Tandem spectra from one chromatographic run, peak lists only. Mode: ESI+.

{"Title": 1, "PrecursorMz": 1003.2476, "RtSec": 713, "mz": [158.9680, 223.0646, 225.0605, 226.9488, 299.0580, 301.0610, 355.0709, 356.0715, 357.0711, 359.0331, 360.0307, 361.0288, 371.1004, 373.1043, 429.0877, 430.0933, 431.0876, 445.1160, 446.1279, 795.6445, 1003.2465], "rel_int": [66, 90, 60, 60, 110, 64, 338, 148, 144, 142, 69, 71, 111, 86, 96, 80, 112, 66, 58, 57, 999]}

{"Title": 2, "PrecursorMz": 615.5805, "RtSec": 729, "mz": [152.9655, 615.5812], "rel_int": [54, 999]}

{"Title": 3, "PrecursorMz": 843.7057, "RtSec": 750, "mz": [321.2401, 587.4670, 731.6237, 773.6597, 774.6663, 775.6612, 841.6834, 843.7024], "rel_int": [142, 65, 57, 97, 54, 47, 87, 999]}

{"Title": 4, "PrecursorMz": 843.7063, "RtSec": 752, "mz": [321.2424, 587.4617, 588.4738, 615.4782, 773.6611, 774.6642, 841.6892, 843.7053], "rel_int": [165, 97, 53, 51, 160, 71, 96, 999]}

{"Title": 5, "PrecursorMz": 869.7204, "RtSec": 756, "mz": [321.2422, 587.4576, 731.6115, 732.6223, 799.6752, 800.6844, 801.6864, 813.6931, 867.7100, 869.7231], "rel_int": [107, 75, 113, 53, 112, 78, 49, 75, 116, 999]}

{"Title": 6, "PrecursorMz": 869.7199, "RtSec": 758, "mz": [321.2357, 587.4625, 588.4700, 731.6121, 799.6815, 800.6878, 813.7074, 814.6906, 867.6950, 869.7195], "rel_int": [95, 68, 43, 114, 106, 60, 53, 41, 126, 999]}

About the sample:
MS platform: maXis
Run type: blank
Method: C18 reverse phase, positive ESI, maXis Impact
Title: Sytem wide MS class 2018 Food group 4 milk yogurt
